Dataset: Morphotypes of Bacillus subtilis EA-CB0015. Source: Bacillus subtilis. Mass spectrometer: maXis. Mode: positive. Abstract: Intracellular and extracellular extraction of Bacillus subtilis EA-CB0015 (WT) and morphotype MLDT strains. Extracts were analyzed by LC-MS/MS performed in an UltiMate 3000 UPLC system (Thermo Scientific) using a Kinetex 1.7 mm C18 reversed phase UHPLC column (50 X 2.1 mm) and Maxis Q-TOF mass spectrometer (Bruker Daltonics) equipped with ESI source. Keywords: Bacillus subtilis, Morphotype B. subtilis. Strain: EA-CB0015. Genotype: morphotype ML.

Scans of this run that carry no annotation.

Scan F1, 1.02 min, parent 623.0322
|Peak m/z|RelativeIntensity [%]|
|-----|-----|
|331.952|20|
|351.957|20|
|393.974|33|
|415.964|26|
|455.987|31|
|475.990|26|
|477.989|57|
|540.005|100|
|558.023|35|
|623.029|24|

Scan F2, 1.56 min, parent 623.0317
|Peak m/z|RelativeIntensity [%]|
|-----|-----|
|331.954|13|
|393.969|25|
|413.977|16|
|455.987|21|
|475.993|23|
|477.990|38|
|540.006|100|
|541.009|13|
|558.016|32|
|623.033|85|

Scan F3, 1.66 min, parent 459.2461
|Peak m/z|RelativeIntensity [%]|
|-----|-----|
|143.119|10|
|156.100|7|
|167.046|9|
|187.106|15|
|187.146|20|
|201.123|11|
|202.083|9|
|229.160|7|
|245.116|100|
|246.127|12|

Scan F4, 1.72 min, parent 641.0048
|Peak m/z|RelativeIntensity [%]|
|-----|-----|
|341.173|7|
|420.155|7|
|518.132|7|
|520.013|6|
|540.006|9|
|582.014|11|
|602.021|100|
|603.020|13|
|638.000|7|
|641.001|9|

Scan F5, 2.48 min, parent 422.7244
|Peak m/z|RelativeIntensity [%]|
|-----|-----|
|129.102|46|
|147.114|53|
|199.109|29|
|225.125|30|
|227.102|100|
|229.155|35|
|230.113|30|
|258.145|58|
|328.149|44|
|376.221|50|

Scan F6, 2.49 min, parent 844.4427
|Peak m/z|RelativeIntensity [%]|
|-----|-----|
|227.104|28|
|327.166|13|
|328.150|22|
|340.186|14|
|376.215|22|
|438.200|25|
|566.286|14|
|585.293|13|
|602.312|67|
|844.437|100|

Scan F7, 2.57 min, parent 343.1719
|Peak m/z|RelativeIntensity [%]|
|-----|-----|
|110.069|31|
|120.081|34|
|159.078|100|
|167.095|38|
|180.098|49|
|195.089|66|
|199.181|57|
|228.170|48|
|254.152|69|
|255.138|36|

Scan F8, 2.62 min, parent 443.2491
|Peak m/z|RelativeIntensity [%]|
|-----|-----|
|110.073|7|
|129.103|21|
|169.096|8|
|183.151|11|
|185.090|9|
|186.126|7|
|187.106|13|
|229.154|100|
|230.153|19|
|240.143|10|

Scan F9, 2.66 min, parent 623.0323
|Peak m/z|RelativeIntensity [%]|
|-----|-----|
|393.970|23|
|413.976|15|
|415.972|13|
|455.987|20|
|475.994|23|
|477.989|36|
|540.005|100|
|541.007|11|
|558.017|31|
|623.033|85|

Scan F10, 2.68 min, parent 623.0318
|Peak m/z|RelativeIntensity [%]|
|-----|-----|
|393.971|23|
|413.977|16|
|415.973|16|
|455.988|17|
|475.994|21|
|477.989|37|
|540.006|100|
|541.011|12|
|558.017|37|
|623.033|96|

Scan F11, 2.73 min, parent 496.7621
|Peak m/z|RelativeIntensity [%]|
|-----|-----|
|110.076|18|
|120.082|25|
|164.120|17|
|183.150|100|
|195.084|20|
|211.145|45|
|215.139|24|
|229.154|22|
|263.141|21|
|323.174|15|

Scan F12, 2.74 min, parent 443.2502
|Peak m/z|RelativeIntensity [%]|
|-----|-----|
|129.103|27|
|156.141|27|
|169.099|14|
|183.152|17|
|185.093|18|
|187.113|12|
|229.155|100|
|230.157|23|
|267.130|15|
|356.174|12|

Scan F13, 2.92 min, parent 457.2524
|Peak m/z|RelativeIntensity [%]|
|-----|-----|
|129.105|47|
|183.112|23|
|183.150|29|
|195.112|20|
|201.121|33|
|229.156|100|
|230.158|19|
|263.140|90|
|264.143|21|
|360.188|26|

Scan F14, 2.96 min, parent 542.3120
|Peak m/z|RelativeIntensity [%]|
|-----|-----|
|143.118|100|
|169.134|28|
|171.114|31|
|197.165|24|
|228.134|33|
|240.134|22|
|297.154|18|
|311.170|42|
|329.179|21|
|410.246|33|

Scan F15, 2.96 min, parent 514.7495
|Peak m/z|RelativeIntensity [%]|
|-----|-----|
|127.090|12|
|132.104|12|
|141.102|27|
|169.103|13|
|186.124|38|
|211.107|100|
|212.109|30|
|229.157|20|
|268.128|30|
|302.151|16|

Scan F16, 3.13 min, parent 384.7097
|Peak m/z|RelativeIntensity [%]|
|-----|-----|
|129.103|27|
|192.105|19|
|205.049|23|
|211.145|28|
|215.139|62|
|227.104|31|
|243.136|74|
|245.113|100|
|269.152|21|
|356.224|23|

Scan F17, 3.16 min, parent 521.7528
|Peak m/z|RelativeIntensity [%]|
|-----|-----|
|159.091|30|
|169.098|53|
|203.066|36|
|220.094|27|
|256.144|35|
|263.141|66|
|283.141|100|
|284.142|37|
|360.189|38|
|465.284|22|

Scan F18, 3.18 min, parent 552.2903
|Peak m/z|RelativeIntensity [%]|
|-----|-----|
|120.081|55|
|169.097|33|
|187.108|51|
|204.135|48|
|215.104|57|
|235.109|24|
|262.120|52|
|319.160|96|
|326.167|26|
|529.297|100|

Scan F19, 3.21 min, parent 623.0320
|Peak m/z|RelativeIntensity [%]|
|-----|-----|
|331.952|13|
|393.970|23|
|413.976|15|
|415.971|15|
|455.987|22|
|475.993|26|
|477.989|41|
|540.006|100|
|558.016|35|
|623.032|89|

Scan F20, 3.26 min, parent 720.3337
|Peak m/z|RelativeIntensity [%]|
|-----|-----|
|159.093|21|
|193.083|24|
|256.145|25|
|257.147|17|
|284.139|49|
|341.159|26|
|428.190|23|
|512.210|27|
|533.237|100|
|534.236|28|

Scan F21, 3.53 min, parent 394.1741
|Peak m/z|RelativeIntensity [%]|
|-----|-----|
|113.110|13|
|114.092|100|
|145.079|10|
|203.084|16|
|209.165|43|
|226.191|27|
|227.176|15|
|228.158|21|
|322.248|16|
|341.242|12|

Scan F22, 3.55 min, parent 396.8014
|Peak m/z|RelativeIntensity [%]|
|-----|-----|
|113.109|7|
|114.092|100|
|115.095|7|
|209.165|33|
|226.192|23|
|227.175|15|
|228.160|27|
|322.249|21|
|339.276|12|
|341.243|13|

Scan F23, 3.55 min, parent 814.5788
|Peak m/z|RelativeIntensity [%]|
|-----|-----|
|215.107|1|
|310.101|1|
|360.191|1|
|483.197|1|
|557.290|1|
|622.018|1|
|644.035|1|
|792.646|1|
|793.592|1|
|814.577|100|

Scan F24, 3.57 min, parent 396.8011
|Peak m/z|RelativeIntensity [%]|
|-----|-----|
|114.092|100|
|115.097|7|
|209.163|48|
|226.193|24|
|227.175|21|
|228.160|32|
|322.242|13|
|323.250|6|
|339.268|8|
|341.245|12|

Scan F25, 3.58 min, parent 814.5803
|Peak m/z|RelativeIntensity [%]|
|-----|-----|
|206.125|5|
|219.001|6|
|249.110|5|
|263.160|5|
|324.149|7|
|504.197|7|
|531.055|5|
|580.514|5|
|619.352|6|
|814.578|100|

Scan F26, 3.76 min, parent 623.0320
|Peak m/z|RelativeIntensity [%]|
|-----|-----|
|393.971|25|
|413.976|14|
|415.971|15|
|455.987|22|
|475.994|24|
|477.989|41|
|540.006|100|
|541.009|12|
|558.016|32|
|623.032|89|

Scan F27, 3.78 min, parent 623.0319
|Peak m/z|RelativeIntensity [%]|
|-----|-----|
|393.970|25|
|413.975|16|
|415.974|15|
|455.986|23|
|475.993|25|
|477.990|41|
|540.005|100|
|541.007|15|
|558.016|34|
|623.033|85|

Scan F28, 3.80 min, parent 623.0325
|Peak m/z|RelativeIntensity [%]|
|-----|-----|
|331.954|12|
|393.970|20|
|413.976|17|
|415.972|15|
|455.987|21|
|475.993|24|
|477.989|41|
|540.007|100|
|558.016|36|
|623.032|86|

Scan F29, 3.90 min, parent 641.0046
|Peak m/z|RelativeIntensity [%]|
|-----|-----|
|309.990|7|
|310.996|9|
|338.076|6|
|478.163|6|
|538.006|13|
|602.025|100|
|602.905|8|
|603.019|9|
|622.029|10|
|639.123|6|

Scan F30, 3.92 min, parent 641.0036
|Peak m/z|RelativeIntensity [%]|
|-----|-----|
|138.044|8|
|286.171|11|
|393.946|8|
|477.985|8|
|540.298|8|
|541.951|11|
|601.962|10|
|602.022|100|
|603.021|29|
|641.003|11|

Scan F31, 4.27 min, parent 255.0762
|Peak m/z|RelativeIntensity [%]|
|-----|-----|
|154.062|15|
|181.044|6|
|181.074|66|
|182.065|11|
|182.080|14|
|209.069|44|
|227.081|100|
|228.084|21|
|237.064|7|
|255.075|7|

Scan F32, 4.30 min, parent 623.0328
|Peak m/z|RelativeIntensity [%]|
|-----|-----|
|331.953|13|
|393.970|25|
|413.977|14|
|415.972|14|
|455.988|24|
|475.993|23|
|477.989|42|
|540.006|100|
|558.017|35|
|623.033|85|

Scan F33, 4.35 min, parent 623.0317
|Peak m/z|RelativeIntensity [%]|
|-----|-----|
|331.953|13|
|393.970|23|
|413.977|16|
|415.972|14|
|455.987|22|
|475.992|23|
|477.989|43|
|540.006|100|
|558.016|34|
|623.032|91|

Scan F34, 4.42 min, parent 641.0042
|Peak m/z|RelativeIntensity [%]|
|-----|-----|
|213.092|10|
|291.925|11|
|363.064|13|
|370.956|11|
|393.975|11|
|396.241|13|
|540.001|17|
|602.028|100|
|622.025|12|
|637.964|12|

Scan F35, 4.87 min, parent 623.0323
|Peak m/z|RelativeIntensity [%]|
|-----|-----|
|331.954|13|
|393.969|24|
|413.977|15|
|415.974|14|
|455.987|21|
|475.994|26|
|477.989|40|
|540.006|100|
|558.017|38|
|623.032|85|

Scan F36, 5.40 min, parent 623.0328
|Peak m/z|RelativeIntensity [%]|
|-----|-----|
|331.954|13|
|393.969|27|
|413.977|16|
|415.971|14|
|455.989|23|
|475.992|27|
|477.990|41|
|540.005|100|
|558.018|33|
|623.033|91|

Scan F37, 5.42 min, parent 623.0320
|Peak m/z|RelativeIntensity [%]|
|-----|-----|
|331.953|15|
|393.969|27|
|413.976|18|
|415.972|16|
|455.985|21|
|475.993|25|
|477.989|38|
|540.005|100|
|558.017|34|
|623.032|85|

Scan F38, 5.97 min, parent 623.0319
|Peak m/z|RelativeIntensity [%]|
|-----|-----|
|393.969|21|
|413.976|13|
|415.973|17|
|455.988|23|
|475.994|22|
|477.990|39|
|540.006|100|
|541.008|12|
|558.017|31|
|623.033|76|

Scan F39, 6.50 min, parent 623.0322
|Peak m/z|RelativeIntensity [%]|
|-----|-----|
|331.953|16|
|393.969|27|
|413.976|19|
|415.971|17|
|455.988|22|
|475.993|28|
|477.988|43|
|540.006|100|
|558.017|37|
|623.033|80|

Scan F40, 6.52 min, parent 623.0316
|Peak m/z|RelativeIntensity [%]|
|-----|-----|
|331.954|14|
|393.971|27|
|413.976|19|
|415.971|19|
|455.988|23|
|475.993|25|
|477.990|42|
|540.006|100|
|558.017|38|
|623.032|84|

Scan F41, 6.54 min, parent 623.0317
|Peak m/z|RelativeIntensity [%]|
|-----|-----|
|331.953|12|
|393.969|24|
|413.978|17|
|415.972|15|
|455.987|24|
|475.994|20|
|477.990|42|
|540.006|100|
|558.014|36|
|623.031|88|

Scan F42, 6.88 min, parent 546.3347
|Peak m/z|RelativeIntensity [%]|
|-----|-----|
|263.032|8|
|265.098|4|
|317.002|4|
|319.108|24|
|320.112|6|
|375.171|100|
|376.174|18|
|377.170|4|
|431.236|24|
|487.301|10|

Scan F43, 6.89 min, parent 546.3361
|Peak m/z|RelativeIntensity [%]|
|-----|-----|
|160.092|8|
|175.071|7|
|263.051|10|
|265.054|8|
|319.109|49|
|375.172|100|
|376.176|34|
|431.236|19|
|487.297|9|
|509.276|7|

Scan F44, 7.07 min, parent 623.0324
|Peak m/z|RelativeIntensity [%]|
|-----|-----|
|331.955|17|
|393.970|30|
|413.976|16|
|415.971|15|
|455.986|25|
|475.993|28|
|477.989|40|
|540.007|100|
|558.017|35|
|623.032|92|

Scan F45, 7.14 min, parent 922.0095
|Peak m/z|RelativeIntensity [%]|
|-----|-----|
|165.092|4|
|341.110|4|
|478.359|5|
|519.276|13|
|609.197|5|
|692.298|4|
|846.745|5|
|922.019|100|

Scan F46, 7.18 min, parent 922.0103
|Peak m/z|RelativeIntensity [%]|
|-----|-----|
|195.101|6|
|208.992|4|
|233.114|5|
|265.168|5|
|520.260|5|
|554.348|5|
|600.635|5|
|635.979|6|
|797.583|4|
|922.011|100|

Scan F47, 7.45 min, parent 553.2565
|Peak m/z|RelativeIntensity [%]|
|-----|-----|
|120.092|3|
|191.107|4|
|250.908|3|
|258.250|4|
|419.141|3|
|419.179|11|
|420.154|3|
|421.396|3|
|423.224|3|
|553.256|100|

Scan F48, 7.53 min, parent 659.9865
|Peak m/z|RelativeIntensity [%]|
|-----|-----|
|239.120|68|
|248.034|95|
|260.181|68|
|269.084|72|
|278.170|77|
|313.813|89|
|336.168|100|
|356.193|81|
|381.192|91|
|499.424|80|

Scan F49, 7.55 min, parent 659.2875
|Peak m/z|RelativeIntensity [%]|
|-----|-----|
|107.972|6|
|165.019|7|
|227.884|5|
|233.109|6|
|242.828|4|
|249.157|5|
|303.909|5|
|425.858|5|
|575.226|5|
|659.290|100|

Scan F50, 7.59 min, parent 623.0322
|Peak m/z|RelativeIntensity [%]|
|-----|-----|
|331.953|17|
|393.969|27|
|413.975|20|
|415.971|17|
|455.988|26|
|475.993|23|
|477.988|41|
|540.006|100|
|558.017|31|
|623.032|86|

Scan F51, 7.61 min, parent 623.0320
|Peak m/z|RelativeIntensity [%]|
|-----|-----|
|331.955|13|
|393.969|26|
|413.977|17|
|415.976|13|
|455.987|24|
|475.994|25|
|477.989|43|
|540.008|100|
|558.017|29|
|623.032|88|

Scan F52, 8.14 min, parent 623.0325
|Peak m/z|RelativeIntensity [%]|
|-----|-----|
|351.958|14|
|393.969|30|
|413.979|18|
|415.972|15|
|455.988|24|
|475.992|28|
|477.989|43|
|540.004|100|
|558.017|33|
|623.030|80|

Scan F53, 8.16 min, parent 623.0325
|Peak m/z|RelativeIntensity [%]|
|-----|-----|
|331.953|14|
|393.970|27|
|413.976|18|
|415.973|16|
|455.987|21|
|475.992|28|
|477.988|42|
|540.006|100|
|558.016|35|
|623.032|92|

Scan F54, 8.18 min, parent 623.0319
|Peak m/z|RelativeIntensity [%]|
|-----|-----|
|331.951|15|
|393.970|24|
|413.979|19|
|415.971|16|
|455.986|24|
|475.993|27|
|477.989|38|
|540.005|100|
|558.015|32|
|623.032|79|

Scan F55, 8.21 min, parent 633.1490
|Peak m/z|RelativeIntensity [%]|
|-----|-----|
|223.063|12|
|225.044|14|
|285.009|15|
|286.013|9|
|287.005|14|
|301.061|15|
|355.073|14|
|357.068|16|
|358.068|10|
|633.151|100|

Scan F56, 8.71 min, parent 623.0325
|Peak m/z|RelativeIntensity [%]|
|-----|-----|
|331.954|15|
|393.970|26|
|413.977|16|
|455.988|22|
|475.995|31|
|477.988|36|
|540.005|100|
|541.007|13|
|558.017|38|
|623.032|78|

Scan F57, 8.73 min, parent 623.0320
|Peak m/z|RelativeIntensity [%]|
|-----|-----|
|331.953|11|
|393.970|24|
|413.977|19|
|415.972|13|
|455.986|22|
|475.992|24|
|477.988|36|
|540.006|100|
|558.017|36|
|623.031|83|

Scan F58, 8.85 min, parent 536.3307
|Peak m/z|RelativeIntensity [%]|
|-----|-----|
|253.043|73|
|254.049|12|
|282.278|24|
|309.104|100|
|310.108|28|
|365.116|5|
|365.166|86|
|366.169|15|
|383.169|5|
|421.236|12|

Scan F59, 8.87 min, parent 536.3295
|Peak m/z|RelativeIntensity [%]|
|-----|-----|
|253.042|93|
|254.045|12|
|271.052|9|
|282.279|10|
|309.104|100|
|310.108|17|
|327.112|7|
|365.167|71|
|366.172|16|
|421.228|9|

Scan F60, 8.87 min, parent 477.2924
|Peak m/z|RelativeIntensity [%]|
|-----|-----|
|147.119|10|
|177.010|5|
|253.043|100|
|254.047|16|
|271.054|7|
|309.106|55|
|310.107|10|
|327.114|4|
|365.167|15|
|366.167|4|

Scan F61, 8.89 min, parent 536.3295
|Peak m/z|RelativeIntensity [%]|
|-----|-----|
|253.040|71|
|254.049|16|
|271.055|7|
|282.280|32|
|283.281|10|
|309.104|100|
|310.109|16|
|365.168|57|
|366.171|20|
|421.223|9|

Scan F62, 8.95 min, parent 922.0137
|Peak m/z|RelativeIntensity [%]|
|-----|-----|
|190.899|12|
|191.902|12|
|239.091|7|
|254.085|7|
|296.079|6|
|301.973|6|
|302.820|7|
|355.071|7|
|359.106|7|
|922.010|100|

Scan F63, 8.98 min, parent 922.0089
|Peak m/z|RelativeIntensity [%]|
|-----|-----|
|144.054|8|
|197.079|8|
|213.066|7|
|345.028|7|
|365.184|8|
|421.305|7|
|422.329|8|
|435.293|8|
|790.013|8|
|922.012|100|

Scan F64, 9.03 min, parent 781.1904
|Peak m/z|RelativeIntensity [%]|
|-----|-----|
|225.046|10|
|299.064|23|
|300.064|9|
|301.057|14|
|355.068|19|
|356.067|14|
|357.067|17|
|360.028|9|
|361.027|9|
|781.190|100|

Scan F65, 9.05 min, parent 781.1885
|Peak m/z|RelativeIntensity [%]|
|-----|-----|
|223.062|12|
|287.011|11|
|299.061|18|
|301.059|16|
|355.068|18|
|356.068|26|
|357.067|23|
|359.031|13|
|360.025|12|
|781.191|100|

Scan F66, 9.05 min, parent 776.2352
|Peak m/z|RelativeIntensity [%]|
|-----|-----|
|167.054|27|
|223.063|45|
|285.009|39|
|299.062|64|
|355.070|100|
|356.075|30|
|357.063|40|
|359.025|60|
|360.032|22|
|371.099|27|

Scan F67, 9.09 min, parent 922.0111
|Peak m/z|RelativeIntensity [%]|
|-----|-----|
|107.029|7|
|190.905|8|
|251.133|7|
|267.125|8|
|284.814|7|
|299.062|7|
|355.073|12|
|437.157|7|
|586.346|7|
|922.014|100|

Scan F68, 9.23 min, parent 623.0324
|Peak m/z|RelativeIntensity [%]|
|-----|-----|
|393.971|26|
|413.977|17|
|415.969|13|
|455.987|22|
|475.993|30|
|477.989|47|
|540.006|100|
|541.011|14|
|558.018|28|
|623.033|79|

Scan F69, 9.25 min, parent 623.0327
|Peak m/z|RelativeIntensity [%]|
|-----|-----|
|331.954|18|
|393.970|29|
|413.977|17|
|415.969|15|
|455.985|20|
|475.993|34|
|477.986|48|
|540.004|100|
|558.015|35|
|623.033|79|

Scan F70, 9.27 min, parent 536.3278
|Peak m/z|RelativeIntensity [%]|
|-----|-----|
|253.039|20|
|281.293|13|
|282.242|11|
|282.276|100|
|283.288|10|
|299.305|20|
|309.106|21|
|365.171|13|
|419.230|11|
|426.796|13|

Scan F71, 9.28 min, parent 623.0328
|Peak m/z|RelativeIntensity [%]|
|-----|-----|
|331.953|15|
|393.970|24|
|413.977|19|
|415.971|15|
|455.990|19|
|475.995|25|
|477.990|41|
|540.006|100|
|558.019|34|
|623.034|78|

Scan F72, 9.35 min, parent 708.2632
|Peak m/z|RelativeIntensity [%]|
|-----|-----|
|433.120|8|
|495.265|7|
|651.211|9|
|653.191|6|
|654.207|6|
|667.239|100|
|668.241|24|
|669.236|45|
|670.236|32|
|671.239|8|

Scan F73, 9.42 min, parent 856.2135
|Peak m/z|RelativeIntensity [%]|
|-----|-----|
|285.009|15|
|299.062|16|
|300.059|15|
|301.055|15|
|355.068|32|
|356.070|25|
|357.064|16|
|359.032|15|
|361.025|16|
|856.208|100|

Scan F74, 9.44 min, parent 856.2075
|Peak m/z|RelativeIntensity [%]|
|-----|-----|
|287.010|13|
|299.064|21|
|301.056|25|
|355.070|41|
|356.070|26|
|357.067|39|
|358.069|13|
|359.031|21|
|373.104|16|
|856.209|100|

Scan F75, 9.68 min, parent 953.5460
|Peak m/z|RelativeIntensity [%]|
|-----|-----|
|149.061|26|
|163.114|36|
|205.120|20|
|415.172|22|
|563.228|100|
|564.231|38|
|619.286|68|
|620.296|30|
|675.350|64|
|731.414|47|

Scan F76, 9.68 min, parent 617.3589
|Peak m/z|RelativeIntensity [%]|
|-----|-----|
|149.062|31|
|189.126|14|
|219.175|100|
|259.169|42|
|336.126|47|
|337.172|16|
|338.110|13|
|339.113|13|
|353.132|15|
|540.001|30|

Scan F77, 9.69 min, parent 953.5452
|Peak m/z|RelativeIntensity [%]|
|-----|-----|
|149.061|21|
|163.112|35|
|415.172|20|
|563.228|100|
|564.232|30|
|619.290|61|
|620.290|27|
|675.352|35|
|731.419|36|
|732.423|24|

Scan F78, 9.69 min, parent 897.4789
|Peak m/z|RelativeIntensity [%]|
|-----|-----|
|107.051|26|
|163.114|26|
|205.126|17|
|415.170|38|
|563.225|100|
|564.231|25|
|619.290|62|
|620.291|37|
|675.351|35|
|676.346|16|

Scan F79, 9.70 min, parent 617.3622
|Peak m/z|RelativeIntensity [%]|
|-----|-----|
|219.173|100|
|239.086|18|
|259.168|75|
|336.118|38|
|353.126|20|
|393.967|19|
|455.983|28|
|477.988|34|
|540.002|22|
|615.567|45|

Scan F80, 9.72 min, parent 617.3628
|Peak m/z|RelativeIntensity [%]|
|-----|-----|
|123.081|14|
|215.064|16|
|219.175|35|
|220.179|14|
|223.091|15|
|259.164|29|
|415.224|15|
|540.013|22|
|558.018|29|
|615.583|100|

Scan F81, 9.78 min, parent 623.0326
|Peak m/z|RelativeIntensity [%]|
|-----|-----|
|393.970|31|
|413.980|22|
|415.976|18|
|455.986|23|
|475.994|26|
|477.988|52|
|540.006|100|
|541.004|20|
|558.016|32|
|623.031|77|

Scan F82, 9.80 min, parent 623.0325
|Peak m/z|RelativeIntensity [%]|
|-----|-----|
|393.968|30|
|413.978|27|
|415.971|20|
|455.986|27|
|475.992|20|
|477.987|40|
|540.006|100|
|541.005|12|
|558.020|38|
|623.031|79|

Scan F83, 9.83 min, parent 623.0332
|Peak m/z|RelativeIntensity [%]|
|-----|-----|
|331.954|20|
|393.973|28|
|413.975|19|
|415.972|18|
|455.990|25|
|475.992|32|
|477.988|42|
|540.006|100|
|558.013|29|
|623.030|87|

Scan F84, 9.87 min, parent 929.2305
|Peak m/z|RelativeIntensity [%]|
|-----|-----|
|299.062|40|
|301.060|40|
|355.067|77|
|356.069|65|
|357.068|65|
|359.024|47|
|360.024|32|
|361.027|35|
|371.098|29|
|929.222|100|

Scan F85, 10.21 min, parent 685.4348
|Peak m/z|RelativeIntensity [%]|
|-----|-----|
|553.331|1|
|685.432|100|

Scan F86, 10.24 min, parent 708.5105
|Peak m/z|RelativeIntensity [%]|
|-----|-----|
|439.201|18|
|495.264|94|
|496.267|27|
|551.327|100|
|552.331|35|
|607.390|84|
|608.393|31|
|609.398|10|
|663.453|46|
|664.454|21|

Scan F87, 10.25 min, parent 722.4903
|Peak m/z|RelativeIntensity [%]|
|-----|-----|
|439.202|8|
|495.264|37|
|496.267|14|
|551.327|36|
|552.331|13|
|607.389|27|
|608.395|10|
|663.449|13|
|664.461|6|
|685.435|100|

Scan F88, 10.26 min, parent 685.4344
|Peak m/z|RelativeIntensity [%]|
|-----|-----|
|685.435|100|

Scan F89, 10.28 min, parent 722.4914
|Peak m/z|RelativeIntensity [%]|
|-----|-----|
|439.204|7|
|495.265|34|
|496.270|11|
|551.329|27|
|552.329|9|
|607.390|18|
|608.394|7|
|663.453|8|
|685.434|100|
|686.438|6|

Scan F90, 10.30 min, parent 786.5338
|Peak m/z|RelativeIntensity [%]|
|-----|-----|
|123.096|12|
|124.088|100|
|125.065|11|
|125.086|27|
|220.008|7|
|495.268|14|
|551.321|20|
|607.397|23|
|608.392|7|
|664.460|7|

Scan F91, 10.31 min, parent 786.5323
|Peak m/z|RelativeIntensity [%]|
|-----|-----|
|123.094|16|
|124.087|100|
|125.082|22|
|150.105|6|
|495.266|13|
|496.272|8|
|551.323|16|
|552.340|7|
|607.407|9|
|608.402|7|

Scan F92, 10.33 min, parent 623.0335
|Peak m/z|RelativeIntensity [%]|
|-----|-----|
|333.953|14|
|373.971|14|
|393.969|34|
|413.977|16|
|455.989|25|
|475.998|32|
|477.993|38|
|540.002|100|
|558.016|44|
|623.035|91|

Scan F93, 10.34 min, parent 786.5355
|Peak m/z|RelativeIntensity [%]|
|-----|-----|
|124.088|100|
|125.086|30|
|183.093|8|
|251.098|7|
|495.263|24|
|551.341|9|
|552.325|8|
|560.500|7|
|607.388|11|
|663.457|7|

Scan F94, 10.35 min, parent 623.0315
|Peak m/z|RelativeIntensity [%]|
|-----|-----|
|333.948|15|
|393.985|19|
|415.976|18|
|455.992|28|
|475.986|17|
|477.990|52|
|540.005|88|
|541.007|22|
|558.019|27|
|623.037|100|

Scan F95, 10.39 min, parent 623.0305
|Peak m/z|RelativeIntensity [%]|
|-----|-----|
|289.948|20|
|333.948|13|
|393.971|23|
|455.998|17|
|475.989|29|
|477.991|56|
|540.007|100|
|541.003|12|
|558.020|30|
|623.034|83|

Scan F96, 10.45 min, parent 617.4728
|Peak m/z|RelativeIntensity [%]|
|-----|-----|
|123.045|5|
|191.107|4|
|249.031|3|
|357.202|3|
|434.957|4|
|559.516|100|
|560.517|43|
|561.518|6|
|615.519|3|
|615.572|11|

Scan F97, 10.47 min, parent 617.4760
|Peak m/z|RelativeIntensity [%]|
|-----|-----|
|134.014|6|
|162.999|6|
|251.136|5|
|281.139|5|
|381.184|4|
|559.433|7|
|559.515|100|
|560.519|34|
|561.522|11|
|615.581|13|

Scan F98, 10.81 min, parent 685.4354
|Peak m/z|RelativeIntensity [%]|
|-----|-----|
|140.046|5|
|173.083|5|
|197.075|6|
|211.100|9|
|215.061|5|
|219.061|5|
|227.033|6|
|244.861|5|
|644.997|5|
|685.436|100|

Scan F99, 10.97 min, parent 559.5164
|Peak m/z|RelativeIntensity [%]|
|-----|-----|
|123.040|7|
|137.096|6|
|150.998|6|
|205.040|13|
|325.101|6|
|333.238|8|
|391.174|6|
|395.196|7|
|420.278|7|
|559.514|100|

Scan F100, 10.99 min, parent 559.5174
|Peak m/z|RelativeIntensity [%]|
|-----|-----|
|158.964|6|
|201.061|7|
|226.949|6|
|231.086|5|
|251.141|7|
|291.182|6|
|320.114|5|
|351.097|6|
|353.986|6|
|559.515|100|

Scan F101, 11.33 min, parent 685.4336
|Peak m/z|RelativeIntensity [%]|
|-----|-----|
|103.014|7|
|175.020|6|
|198.989|5|
|200.964|5|
|226.959|6|
|285.106|5|
|309.139|7|
|405.182|5|
|682.642|5|
|685.435|100|

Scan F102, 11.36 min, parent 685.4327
|Peak m/z|RelativeIntensity [%]|
|-----|-----|
|107.973|7|
|113.059|6|
|176.035|5|
|226.957|7|
|237.110|7|
|271.128|6|
|343.226|7|
|351.144|6|
|615.604|7|
|685.436|100|

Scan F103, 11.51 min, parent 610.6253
|Peak m/z|RelativeIntensity [%]|
|-----|-----|
|281.293|16|
|282.279|100|
|299.306|40|
|300.309|12|
|309.325|23|
|310.308|75|
|311.313|14|
|327.336|30|
|328.337|10|
|565.559|13|

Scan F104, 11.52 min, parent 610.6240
|Peak m/z|RelativeIntensity [%]|
|-----|-----|
|281.295|24|
|282.276|100|
|283.276|14|
|299.305|35|
|309.325|26|
|310.311|82|
|311.312|25|
|327.336|32|
|328.337|13|
|565.563|16|

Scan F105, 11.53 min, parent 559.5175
|Peak m/z|RelativeIntensity [%]|
|-----|-----|
|138.982|6|
|197.088|6|
|209.082|6|
|211.097|7|
|218.074|6|
|227.094|7|
|230.142|6|
|330.855|6|
|489.198|7|
|559.520|100|

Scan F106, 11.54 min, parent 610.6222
|Peak m/z|RelativeIntensity [%]|
|-----|-----|
|281.295|19|
|282.277|100|
|283.279|28|
|299.303|40|
|309.325|22|
|310.308|86|
|311.313|22|
|327.339|53|
|328.343|11|
|565.554|13|

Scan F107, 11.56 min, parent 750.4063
|Peak m/z|RelativeIntensity [%]|
|-----|-----|
|693.350|3|
|709.377|100|
|710.381|45|
|711.378|47|
|712.380|11|
|713.390|3|

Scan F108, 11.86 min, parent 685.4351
|Peak m/z|RelativeIntensity [%]|
|-----|-----|
|130.977|5|
|158.966|8|
|176.065|6|
|193.083|15|
|209.079|7|
|248.115|5|
|253.107|7|
|621.992|5|
|683.444|5|
|685.430|100|

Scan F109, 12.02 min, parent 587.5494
|Peak m/z|RelativeIntensity [%]|
|-----|-----|
|138.975|5|
|175.036|6|
|181.073|5|
|183.064|5|
|188.998|5|
|209.081|5|
|291.044|5|
|394.096|5|
|406.876|5|
|587.546|100|

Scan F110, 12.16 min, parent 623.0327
|Peak m/z|RelativeIntensity [%]|
|-----|-----|
|331.957|14|
|351.958|13|
|393.973|29|
|413.979|23|
|455.982|30|
|475.994|29|
|477.990|38|
|540.008|100|
|558.016|28|
|623.032|68|

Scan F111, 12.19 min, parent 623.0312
|Peak m/z|RelativeIntensity [%]|
|-----|-----|
|351.964|16|
|393.974|27|
|413.977|19|
|415.974|17|
|455.990|28|
|477.988|49|
|540.006|94|
|541.027|14|
|558.018|42|
|623.032|100|

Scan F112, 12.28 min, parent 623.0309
|Peak m/z|RelativeIntensity [%]|
|-----|-----|
|393.969|23|
|413.978|17|
|415.967|17|
|455.988|27|
|475.993|26|
|477.991|39|
|540.004|100|
|541.007|15|
|558.019|27|
|623.032|93|

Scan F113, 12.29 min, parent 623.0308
|Peak m/z|RelativeIntensity [%]|
|-----|-----|
|331.951|14|
|393.970|26|
|413.976|18|
|415.971|15|
|455.985|22|
|475.994|24|
|477.988|33|
|540.004|100|
|558.019|30|
|623.033|79|

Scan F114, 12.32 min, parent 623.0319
|Peak m/z|RelativeIntensity [%]|
|-----|-----|
|331.956|11|
|393.970|27|
|413.977|12|
|415.974|13|
|455.989|20|
|475.994|21|
|477.990|34|
|540.005|100|
|558.017|25|
|623.031|89|

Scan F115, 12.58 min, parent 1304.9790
|Peak m/z|RelativeIntensity [%]|
|-----|-----|
|582.019|14|
|602.033|6|
|681.951|14|
|683.950|32|
|685.958|8|
|701.962|100|
|702.966|17|
|703.959|44|
|711.965|12|
|713.951|6|

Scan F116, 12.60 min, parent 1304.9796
|Peak m/z|RelativeIntensity [%]|
|-----|-----|
|582.020|9|
|602.023|10|
|681.954|9|
|683.955|27|
|685.948|15|
|701.963|100|
|702.964|15|
|703.961|50|
|711.954|15|
|713.970|7|

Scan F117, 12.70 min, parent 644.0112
|Peak m/z|RelativeIntensity [%]|
|-----|-----|
|174.899|7|
|217.907|7|
|224.940|7|
|279.937|7|
|282.893|18|
|488.338|9|
|514.388|7|
|602.018|20|
|636.130|7|
|644.012|100|

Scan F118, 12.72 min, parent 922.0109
|Peak m/z|RelativeIntensity [%]|
|-----|-----|
|116.975|4|
|160.968|4|
|226.893|4|
|254.886|4|
|266.927|6|
|282.883|4|
|677.974|3|
|705.995|3|
|721.977|3|
|922.009|100|
